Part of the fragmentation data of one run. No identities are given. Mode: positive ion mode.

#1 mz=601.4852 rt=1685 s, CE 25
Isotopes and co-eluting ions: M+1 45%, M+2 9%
dominant [>40%]: [229.0014]
intermediate [10-40%]: [197.0117	213.0066	214.9858	232.9964	247.0121	252.0175	267.0899	281.1057	283.0849]

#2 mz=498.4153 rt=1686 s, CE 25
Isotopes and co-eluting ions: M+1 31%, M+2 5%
dominant [>40%]: [171.0139	475.3989]
intermediate [10-40%]: [153.0034	239.1129	391.3054	457.3888	476.4014]
minor [<10%]: [155.0190	221.1023	223.1180]

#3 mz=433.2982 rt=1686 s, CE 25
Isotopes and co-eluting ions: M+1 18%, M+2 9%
dominant [>40%]: [229.0014	393.2973	433.2980]
intermediate [10-40%]: [213.0065	214.9858	281.1055]
minor [<10%]: [197.0115	198.9913	267.0894	283.0841]

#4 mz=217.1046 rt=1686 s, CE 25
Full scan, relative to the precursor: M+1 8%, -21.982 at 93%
dominant [>40%]: [217.1047]
intermediate [10-40%]: [150.9346	202.0777]
minor [<10%]: [110.9590	150.9415	150.9625]

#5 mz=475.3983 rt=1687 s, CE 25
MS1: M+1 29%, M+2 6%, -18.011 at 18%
dominant [>40%]: [171.0140	239.1131	475.4004]
intermediate [10-40%]: [155.0189	194.0300	262.1292	391.3062	433.2990	434.3014]
minor [<10%]: [223.1182]

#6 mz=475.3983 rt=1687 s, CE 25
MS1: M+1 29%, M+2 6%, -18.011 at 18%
dominant [>40%]: [171.0139	475.4005]
intermediate [10-40%]: [153.0033	155.0190	221.1022	239.1130	391.3063	392.3088	457.3901	458.3924]

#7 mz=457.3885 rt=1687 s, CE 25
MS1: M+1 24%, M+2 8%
dominant [>40%]: [88.0757	150.9315	171.0139	202.0777]
intermediate [10-40%]: [71.0963	120.9947	144.1219	150.9221	209.2574	270.1666]

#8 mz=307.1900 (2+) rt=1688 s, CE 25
dominant [>40%]: [173.5457	202.0777	274.8125]
intermediate [10-40%]: [108.0110	124.2918	129.8915	230.6402	377.2350	433.8828	510.7403]

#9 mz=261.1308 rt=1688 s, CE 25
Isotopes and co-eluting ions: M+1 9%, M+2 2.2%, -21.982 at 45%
dominant [>40%]: [261.1310]
intermediate [10-40%]: [202.0777]
minor [<10%]: [96.0920	112.0476	150.9279	150.9354	150.9496	165.0041	243.0281]

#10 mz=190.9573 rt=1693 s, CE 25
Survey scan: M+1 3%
dominant [>40%]: [108.9042]
intermediate [10-40%]: [149.9307]
minor [<10%]: [167.9413	190.9573]

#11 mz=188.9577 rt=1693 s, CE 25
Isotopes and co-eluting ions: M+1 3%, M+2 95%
dominant [>40%]: [106.9045	147.9310]
minor [<10%]: [165.9417]

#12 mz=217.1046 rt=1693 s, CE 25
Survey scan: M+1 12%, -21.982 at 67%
dominant [>40%]: [217.1047]
intermediate [10-40%]: [202.0777]
minor [<10%]: [57.9691	75.0160	78.9699	100.0555	150.9365	151.1948]

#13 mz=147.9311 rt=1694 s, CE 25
dominant [>40%]: [64.9273	123.9643]
minor [<10%]: [51.9394	65.9406	73.9606	74.0269	88.1072]

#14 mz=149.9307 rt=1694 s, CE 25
dominant [>40%]: [56.6245	59.9740	83.6189	130.7979]

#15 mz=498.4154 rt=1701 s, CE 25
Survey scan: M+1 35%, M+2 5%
dominant [>40%]: [171.0139	475.3995	476.4019]
intermediate [10-40%]: [155.0190	172.0136	194.0299	239.1129	477.4003]
minor [<10%]: [173.0108	391.3056]

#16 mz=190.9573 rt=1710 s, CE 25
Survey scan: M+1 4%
dominant [>40%]: [108.9042	149.9306]
intermediate [10-40%]: [167.9413]
minor [<10%]: [190.9574]

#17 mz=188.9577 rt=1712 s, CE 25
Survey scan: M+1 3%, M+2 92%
dominant [>40%]: [106.9045	147.9309]
intermediate [10-40%]: [165.9416]
minor [<10%]: [188.9575]

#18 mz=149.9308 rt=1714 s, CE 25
dominant [>40%]: [58.0437	64.1418	64.2343	70.5152	106.6147	120.7864	123.4185	123.7996	138.8623	147.2134]

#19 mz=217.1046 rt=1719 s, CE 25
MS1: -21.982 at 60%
dominant [>40%]: [217.1047]
intermediate [10-40%]: [150.9343	202.0777]
minor [<10%]: [150.9278	201.8142	205.7983]

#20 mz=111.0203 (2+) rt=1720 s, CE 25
dominant [>40%]: [69.0448]
intermediate [10-40%]: [70.0482	97.0096	111.0202	173.5471	202.0777]
minor [<10%]: [60.2260	90.3045	115.2822	115.9641]

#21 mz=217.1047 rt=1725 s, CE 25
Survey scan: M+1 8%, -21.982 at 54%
dominant [>40%]: [217.1047]
intermediate [10-40%]: [202.0777]
minor [<10%]: [100.9407	168.9659]

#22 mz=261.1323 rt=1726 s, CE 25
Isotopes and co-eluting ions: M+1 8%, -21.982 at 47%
dominant [>40%]: [261.1310]
intermediate [10-40%]: [202.0777]
minor [<10%]: [69.0283	91.0941]

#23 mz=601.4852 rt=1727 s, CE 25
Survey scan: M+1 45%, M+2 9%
dominant [>40%]: [229.0015]
intermediate [10-40%]: [197.0117	202.0777	213.0067	214.9858	230.0013	232.9964	247.0120	252.0172	281.1055]

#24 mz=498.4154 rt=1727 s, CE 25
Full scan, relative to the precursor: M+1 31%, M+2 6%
dominant [>40%]: [171.0139]
intermediate [10-40%]: [155.0190	194.0299	239.1129	475.3995]
minor [<10%]: [172.0136	223.1180	262.1289	391.3057	476.4016]

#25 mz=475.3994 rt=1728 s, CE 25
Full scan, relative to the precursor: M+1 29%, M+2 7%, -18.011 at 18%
dominant [>40%]: [171.0139	475.4006]
intermediate [10-40%]: [153.0033	155.0189	221.1025	239.1130	391.3064	435.2988	457.3902	458.3927]

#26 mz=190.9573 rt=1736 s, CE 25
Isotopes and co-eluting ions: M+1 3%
dominant [>40%]: [108.9042]
intermediate [10-40%]: [149.9306]
minor [<10%]: [167.9413	190.9574]

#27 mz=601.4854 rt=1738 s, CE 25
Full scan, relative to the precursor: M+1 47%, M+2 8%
dominant [>40%]: [229.0015]
intermediate [10-40%]: [197.0116	213.0066	214.9859	232.9964	238.0018	247.0121	252.0175	267.0898	281.1057]

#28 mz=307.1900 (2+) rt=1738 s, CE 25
dominant [>40%]: [173.5437	202.0777]
intermediate [10-40%]: [137.6279	173.5508	177.1246	198.9924	264.7784	349.1508	473.5913	561.6281]

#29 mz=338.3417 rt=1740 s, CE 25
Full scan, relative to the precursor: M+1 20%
dominant [>40%]: [202.0777	338.3421]
intermediate [10-40%]: [69.0702	119.0623	123.9181	135.1162	200.9487	238.8973	253.2482	260.8127]

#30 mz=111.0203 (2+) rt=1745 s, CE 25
dominant [>40%]: [69.0448]
intermediate [10-40%]: [202.0777]
minor [<10%]: [55.0855	56.5920	97.0094	99.5125	108.5175	111.0200	115.9640	173.5437]

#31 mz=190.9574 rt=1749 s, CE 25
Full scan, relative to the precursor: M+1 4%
dominant [>40%]: [108.9042	149.9307]
minor [<10%]: [150.9338	167.9412]

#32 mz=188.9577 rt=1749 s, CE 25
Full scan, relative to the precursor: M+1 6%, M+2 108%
dominant [>40%]: [106.9045	147.9310]
minor [<10%]: [165.9417	188.9577]

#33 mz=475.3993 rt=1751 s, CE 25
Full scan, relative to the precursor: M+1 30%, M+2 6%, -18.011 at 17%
dominant [>40%]: [171.0139	475.4007]
intermediate [10-40%]: [153.0033	155.0189	172.0132	202.0777	221.1023	239.1130	240.1123	391.3073]

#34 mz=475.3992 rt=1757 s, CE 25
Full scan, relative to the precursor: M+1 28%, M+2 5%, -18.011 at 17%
dominant [>40%]: [171.0139]
intermediate [10-40%]: [155.0190	194.0299	239.1129	475.3996]
minor [<10%]: [172.0139	178.0347	202.0777	262.1292	391.3055]

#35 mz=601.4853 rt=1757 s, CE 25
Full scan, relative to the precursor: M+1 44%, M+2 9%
dominant [>40%]: [601.4864]
intermediate [10-40%]: [214.9858	229.0015]
minor [<10%]: [197.0116	198.9909	213.0065	267.0899	281.1057	283.0850	297.1004]

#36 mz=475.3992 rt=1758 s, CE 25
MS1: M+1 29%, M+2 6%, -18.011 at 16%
dominant [>40%]: [171.0139]
intermediate [10-40%]: [155.0189	172.0137	173.0107	194.0300	202.0777	239.1129]
minor [<10%]: [240.1137	262.1290	392.3088]

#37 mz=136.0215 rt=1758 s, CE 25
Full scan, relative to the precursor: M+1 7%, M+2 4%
dominant [>40%]: [136.0215]
minor [<10%]: [109.0106]

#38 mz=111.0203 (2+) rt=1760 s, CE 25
dominant [>40%]: [69.0448]
intermediate [10-40%]: [88.0042	150.9321	202.0777]
minor [<10%]: [88.5031	99.5122	115.9641	150.9393	163.9596	173.5471]

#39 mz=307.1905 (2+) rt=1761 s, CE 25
dominant [>40%]: [173.5452	202.0777	225.2735]
intermediate [10-40%]: [143.1700	164.9308	203.1187	259.4897	294.3956	312.7163	613.4998]

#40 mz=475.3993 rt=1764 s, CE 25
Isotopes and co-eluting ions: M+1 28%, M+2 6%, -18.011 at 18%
dominant [>40%]: [171.0139	475.4012]
intermediate [10-40%]: [155.0190	194.0299	239.1131	262.1292	391.3067]
minor [<10%]: [172.0138	178.0350	223.1182]

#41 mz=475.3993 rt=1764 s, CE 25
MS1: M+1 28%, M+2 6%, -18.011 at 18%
dominant [>40%]: [171.0138	173.0103	202.0777]
intermediate [10-40%]: [83.9626	150.9364	173.1207	280.0003	372.8324	460.8867]

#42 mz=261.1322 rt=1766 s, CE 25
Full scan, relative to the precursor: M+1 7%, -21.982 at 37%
dominant [>40%]: [261.1310]
minor [<10%]: [56.8993	77.9020	87.8723	97.8815	104.0229	127.8818	202.0777	252.9697]

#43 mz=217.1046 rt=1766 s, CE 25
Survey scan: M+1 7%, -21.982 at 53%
dominant [>40%]: [217.1047]
intermediate [10-40%]: [53.3409	71.0028	71.4315	96.7105	98.4617	110.6987	202.0777]
minor [<10%]: [56.7661	102.4442]

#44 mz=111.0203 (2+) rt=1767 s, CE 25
dominant [>40%]: [69.0448]
intermediate [10-40%]: [88.0044	99.5123	115.9641	150.9376	202.0777]
minor [<10%]: [55.6684	150.8955	150.9304	190.2224]

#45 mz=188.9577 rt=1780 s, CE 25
dominant [>40%]: [106.9045	147.9310]
minor [<10%]: [165.9418	188.9574]

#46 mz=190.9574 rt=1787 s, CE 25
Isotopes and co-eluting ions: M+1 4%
dominant [>40%]: [108.9042	149.9306]
minor [<10%]: [167.9413	190.9575]

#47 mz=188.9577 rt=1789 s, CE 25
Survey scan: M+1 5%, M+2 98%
dominant [>40%]: [106.9045	147.9309]
intermediate [10-40%]: [165.9415]
minor [<10%]: [188.9576]

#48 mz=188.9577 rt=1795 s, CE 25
dominant [>40%]: [106.9045]
intermediate [10-40%]: [147.9310]
minor [<10%]: [165.9416	188.9578]

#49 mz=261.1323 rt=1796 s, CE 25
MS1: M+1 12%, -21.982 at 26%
dominant [>40%]: [261.1310]
intermediate [10-40%]: [202.0777]
minor [<10%]: [70.8998	75.0618	141.9158	151.0286	187.9315	257.9045	258.8399]

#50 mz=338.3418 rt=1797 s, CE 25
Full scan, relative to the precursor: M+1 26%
dominant [>40%]: [150.9319	150.9396	202.0777	338.3428]
intermediate [10-40%]: [150.9158	150.9480	172.0488	172.1883	178.0740	213.1985]

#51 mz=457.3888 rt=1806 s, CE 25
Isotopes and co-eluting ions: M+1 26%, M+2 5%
dominant [>40%]: [202.0777]
intermediate [10-40%]: [78.9017	81.9681	88.0755	122.1180	231.2759	312.1662	385.9419	423.9853	435.2981]

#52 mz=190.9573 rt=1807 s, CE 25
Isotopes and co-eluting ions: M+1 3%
dominant [>40%]: [108.9042	149.9307]
intermediate [10-40%]: [167.9413]
minor [<10%]: [150.9362]

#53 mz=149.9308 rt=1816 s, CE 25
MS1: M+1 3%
dominant [>40%]: [52.0771	56.3325	59.7929	66.6339	81.5017	91.3366	121.7151	126.3927	136.4730	141.5650]

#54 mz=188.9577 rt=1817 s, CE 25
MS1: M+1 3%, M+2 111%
dominant [>40%]: [106.9045	147.9309]
intermediate [10-40%]: [165.9415	188.9574]

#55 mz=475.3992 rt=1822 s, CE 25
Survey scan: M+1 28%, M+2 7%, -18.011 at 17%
dominant [>40%]: [171.0139]
intermediate [10-40%]: [155.0191	194.0299	239.1128	475.4006]
minor [<10%]: [178.0349	202.0777	223.1184	262.1293	391.3055]

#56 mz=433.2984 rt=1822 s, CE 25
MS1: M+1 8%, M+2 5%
dominant [>40%]: [393.2976	433.2983]
intermediate [10-40%]: [229.0014]
minor [<10%]: [197.0111	202.0777	213.0066	214.9859	267.0901	281.1057	283.0860]

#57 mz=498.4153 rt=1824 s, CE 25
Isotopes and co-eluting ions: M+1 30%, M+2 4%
dominant [>40%]: [171.0139]
intermediate [10-40%]: [155.0190	194.0299	239.1129	475.3995]
minor [<10%]: [172.0136	178.0350	262.1289	391.3057	476.4019]

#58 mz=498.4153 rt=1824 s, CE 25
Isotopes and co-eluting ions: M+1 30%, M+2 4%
dominant [>40%]: [171.0139	475.3995	476.4023]
intermediate [10-40%]: [153.0034	155.0190	172.0137	221.1024	239.1130	391.3057	477.4005]

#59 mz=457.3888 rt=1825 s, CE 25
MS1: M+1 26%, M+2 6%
dominant [>40%]: [202.0777]
intermediate [10-40%]: [119.8512	154.0617	201.0709]

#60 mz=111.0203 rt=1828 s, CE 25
dominant [>40%]: [69.0448]
minor [<10%]: [51.0163	61.8981	70.0482	96.9765	111.0200]

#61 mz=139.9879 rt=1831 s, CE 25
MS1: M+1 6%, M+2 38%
dominant [>40%]: [53.5753	55.3224	56.5335	70.9505	86.4391	102.6671	105.4599	107.5285	113.0848	116.9720]

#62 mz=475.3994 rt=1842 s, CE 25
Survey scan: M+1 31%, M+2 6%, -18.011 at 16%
dominant [>40%]: [171.0139	475.4013]
intermediate [10-40%]: [194.0299	239.1131	262.1288	391.3067]
minor [<10%]: [155.0191	172.0132	202.0777	223.1181]

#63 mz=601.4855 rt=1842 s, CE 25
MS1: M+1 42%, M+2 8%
dominant [>40%]: [601.4855]
intermediate [10-40%]: [229.0015]
minor [<10%]: [197.0117	198.9909	202.0777	213.0068	214.9857	267.0902	281.1055	283.0849]

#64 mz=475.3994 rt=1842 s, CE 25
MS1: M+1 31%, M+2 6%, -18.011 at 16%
dominant [>40%]: [171.0139]
intermediate [10-40%]: [153.0033	155.0190	202.0777	221.1026	239.1124	475.4001]
minor [<10%]: [150.9288	150.9372	173.0108]

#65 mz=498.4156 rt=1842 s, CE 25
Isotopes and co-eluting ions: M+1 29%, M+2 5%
dominant [>40%]: [171.0139	475.3994]
intermediate [10-40%]: [194.0299	239.1129	391.3056	476.4019]
minor [<10%]: [155.0191	262.1289	498.4160]

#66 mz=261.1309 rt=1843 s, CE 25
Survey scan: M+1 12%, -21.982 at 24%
dominant [>40%]: [261.1311]
intermediate [10-40%]: [150.9352	202.0777]
minor [<10%]: [123.0471	145.9973	150.9216	150.9287	167.1967	195.9752	243.0710]

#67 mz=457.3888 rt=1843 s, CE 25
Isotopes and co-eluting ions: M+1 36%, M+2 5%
dominant [>40%]: [88.0759	202.0777]
intermediate [10-40%]: [114.8781	163.9089	245.0417	254.1524	268.9911	353.1876	368.1232	445.3066]

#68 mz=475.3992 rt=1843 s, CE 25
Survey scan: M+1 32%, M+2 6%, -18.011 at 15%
dominant [>40%]: [171.0137	202.0777]
intermediate [10-40%]: [100.8672	119.0100	120.0677	172.0136	173.0104	274.2451	274.7097]

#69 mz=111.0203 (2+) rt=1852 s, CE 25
dominant [>40%]: [69.0448]
intermediate [10-40%]: [88.0043	97.0096	99.5123	115.9639	150.9380	202.0777]
minor [<10%]: [70.0483	150.9101	150.9307]

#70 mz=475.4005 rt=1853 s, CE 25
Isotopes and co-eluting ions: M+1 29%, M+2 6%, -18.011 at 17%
dominant [>40%]: [475.4002]
intermediate [10-40%]: [171.0139	239.1131]
minor [<10%]: [155.0190	194.0302	202.0777	262.1300	391.3062	407.3012	434.3003]

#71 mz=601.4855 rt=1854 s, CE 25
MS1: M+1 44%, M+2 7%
dominant [>40%]: [601.4861]
intermediate [10-40%]: [229.0014]
minor [<10%]: [202.0777	213.0066	214.9859	232.9958	247.0114	252.0178	267.0902	281.1057]

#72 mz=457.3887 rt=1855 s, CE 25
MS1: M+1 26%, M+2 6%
dominant [>40%]: [150.9295	202.0777]
intermediate [10-40%]: [143.9739	150.9392	150.9493	151.0352	164.1828	224.7484	286.0916]

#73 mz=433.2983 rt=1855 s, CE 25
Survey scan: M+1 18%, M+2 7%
dominant [>40%]: [393.2973	433.2977]
minor [<10%]: [202.0777	213.0061	229.0013]

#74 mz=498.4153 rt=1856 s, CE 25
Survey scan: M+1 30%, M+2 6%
dominant [>40%]: [171.0139	475.3996]
intermediate [10-40%]: [155.0191	194.0300	239.1129	476.4021]
minor [<10%]: [172.0137	178.0350	262.1288	391.3058]

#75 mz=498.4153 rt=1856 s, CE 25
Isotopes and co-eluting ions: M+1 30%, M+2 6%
dominant [>40%]: [171.0139]
intermediate [10-40%]: [153.0034	155.0191	172.0137	239.1129]
minor [<10%]: [173.0108	221.1024	391.3054	475.3992	476.4015]

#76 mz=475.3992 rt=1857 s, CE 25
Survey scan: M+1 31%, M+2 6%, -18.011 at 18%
dominant [>40%]: [171.0140	173.0107	202.0777]
intermediate [10-40%]: [77.9831	159.0645	172.0140	204.7990	240.1122	341.3354	447.8003]

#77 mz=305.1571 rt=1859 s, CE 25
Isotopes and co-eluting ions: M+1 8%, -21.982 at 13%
dominant [>40%]: [305.1573]
intermediate [10-40%]: [202.0777]
minor [<10%]: [80.0083	97.9526	153.9219]

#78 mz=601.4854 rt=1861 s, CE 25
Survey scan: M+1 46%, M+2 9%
dominant [>40%]: [229.0014]
intermediate [10-40%]: [197.0116	213.0065	214.9858	232.9965	247.0121	252.0175	267.0901	281.1058	283.0849]

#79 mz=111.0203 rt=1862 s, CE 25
dominant [>40%]: [69.0448]
intermediate [10-40%]: [97.0095	108.5175]
minor [<10%]: [63.6639	79.5711]

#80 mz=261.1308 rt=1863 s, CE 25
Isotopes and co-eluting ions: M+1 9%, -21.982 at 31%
dominant [>40%]: [261.1311]
intermediate [10-40%]: [202.0777]
minor [<10%]: [76.9025	111.8903	195.2198	204.1388]

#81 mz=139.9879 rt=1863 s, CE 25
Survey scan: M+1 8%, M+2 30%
dominant [>40%]: [51.5381	57.6617	59.6653	61.6272	75.8080	80.1347	82.0607	85.4399	107.6152	113.2009]

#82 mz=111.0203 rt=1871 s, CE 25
dominant [>40%]: [69.0448]
intermediate [10-40%]: [88.0043]
minor [<10%]: [70.0482	79.9315]

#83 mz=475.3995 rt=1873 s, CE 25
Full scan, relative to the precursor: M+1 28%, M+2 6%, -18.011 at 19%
dominant [>40%]: [171.0139	239.1131	475.4005]
intermediate [10-40%]: [155.0191	194.0298	202.0777	391.3058]
minor [<10%]: [172.0130	223.1183	262.1296]

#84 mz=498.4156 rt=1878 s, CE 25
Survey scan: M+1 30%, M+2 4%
dominant [>40%]: [171.0139	475.3995]
intermediate [10-40%]: [155.0191	194.0299	239.1130	476.4022]
minor [<10%]: [172.0137	178.0350	262.1290	391.3058]

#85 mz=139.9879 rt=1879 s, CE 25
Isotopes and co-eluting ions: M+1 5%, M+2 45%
dominant [>40%]: [89.0941	102.9616	126.0960	134.0237]

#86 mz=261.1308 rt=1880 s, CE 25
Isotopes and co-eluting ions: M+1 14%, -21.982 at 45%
dominant [>40%]: [261.1311]
intermediate [10-40%]: [202.0777]
minor [<10%]: [55.9603	96.0878	150.9258	150.9323	150.9392	150.9598	225.7403	258.0171]

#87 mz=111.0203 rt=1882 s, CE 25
dominant [>40%]: [69.0448]
intermediate [10-40%]: [111.0201]
minor [<10%]: [92.8747	97.0097]

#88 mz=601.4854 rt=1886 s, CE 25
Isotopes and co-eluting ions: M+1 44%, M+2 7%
dominant [>40%]: [229.0015	281.1057]
intermediate [10-40%]: [197.0116	213.0066	214.9857	247.0121	252.0177	267.0902	283.0852	297.1006]

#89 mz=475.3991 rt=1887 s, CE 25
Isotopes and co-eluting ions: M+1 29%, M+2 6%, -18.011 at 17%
dominant [>40%]: [171.0139	172.0134	173.0106	202.0777	401.7875]
intermediate [10-40%]: [192.2190	195.0300	241.1098	447.0225]

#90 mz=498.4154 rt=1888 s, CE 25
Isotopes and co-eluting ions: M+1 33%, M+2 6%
dominant [>40%]: [171.0138	475.3992]
intermediate [10-40%]: [155.0190	194.0299	239.1129	391.3056	476.4016]
minor [<10%]: [172.0137	223.1180	262.1289]

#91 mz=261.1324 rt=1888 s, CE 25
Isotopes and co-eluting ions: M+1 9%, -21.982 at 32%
dominant [>40%]: [261.1310]
intermediate [10-40%]: [202.0777]
minor [<10%]: [89.4100	98.1425	151.2589	156.4977	158.5912	170.3896	173.5439	186.5977]

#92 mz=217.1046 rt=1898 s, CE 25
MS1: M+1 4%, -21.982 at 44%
dominant [>40%]: [217.1048]
intermediate [10-40%]: [202.0777]
minor [<10%]: [71.0165	71.9978	108.1243	137.1167	150.9326]

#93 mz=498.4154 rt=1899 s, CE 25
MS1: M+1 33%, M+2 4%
dominant [>40%]: [171.0139]
intermediate [10-40%]: [155.0191	194.0300	239.1130	475.3996]
minor [<10%]: [172.0138	178.0350	262.1292	391.3059	476.4021]

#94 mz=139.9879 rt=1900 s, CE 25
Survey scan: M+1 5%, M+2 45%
dominant [>40%]: [56.8245	68.2269	80.6843	82.7759	87.6180	95.5054	101.5488	110.4780	116.9714]

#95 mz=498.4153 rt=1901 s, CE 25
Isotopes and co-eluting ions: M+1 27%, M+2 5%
dominant [>40%]: [171.0139]
intermediate [10-40%]: [155.0190	172.0137	194.0299	239.1130	391.3059	475.3995	476.4021]
minor [<10%]: [240.1146	392.3084]

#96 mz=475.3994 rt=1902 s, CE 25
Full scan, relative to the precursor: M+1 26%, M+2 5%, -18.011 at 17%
dominant [>40%]: [171.0139	239.1132	475.4008]
intermediate [10-40%]: [155.0190	194.0298	202.0777	262.1292	391.3056]
minor [<10%]: [158.9387	414.3242]

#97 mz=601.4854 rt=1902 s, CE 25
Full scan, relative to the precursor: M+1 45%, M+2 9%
dominant [>40%]: [601.4859]
intermediate [10-40%]: [213.0065	214.9858	229.0014]
minor [<10%]: [197.0116	198.9908	230.0016	247.0120	267.0898	283.0852]

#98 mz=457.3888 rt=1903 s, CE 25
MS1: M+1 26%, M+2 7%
dominant [>40%]: [202.0777]
intermediate [10-40%]: [128.1423	135.0975	373.6625]

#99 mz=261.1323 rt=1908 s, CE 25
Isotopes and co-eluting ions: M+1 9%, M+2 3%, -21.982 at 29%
dominant [>40%]: [261.1312]
intermediate [10-40%]: [84.9236	202.0777]
minor [<10%]: [119.1332	129.1344]

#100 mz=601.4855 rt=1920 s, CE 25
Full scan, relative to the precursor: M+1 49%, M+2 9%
dominant [>40%]: [229.0015	601.4865]
intermediate [10-40%]: [197.0115	213.0065	214.9859	232.9965	247.0121	252.0175	267.0900	283.0849]

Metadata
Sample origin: Homo sapiens
Mass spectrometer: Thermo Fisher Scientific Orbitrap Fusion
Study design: The study asks whether maternal vitamin D status relates to neuroactive metabolites in breast milk and in the stool of breastfed infants. Three mother-infant dyads with sufficient and three with deficient maternal serum vitamin D were compared by untargeted LC-MS/MS of milk and stool.
Sample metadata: extract: methanol; material: breast milk; clinical group: maternal vitamin D deficient (25-D <20 ng/mL); sample source: Maternal Breast Milk MS Ionization; vitamin d status: Low
Project: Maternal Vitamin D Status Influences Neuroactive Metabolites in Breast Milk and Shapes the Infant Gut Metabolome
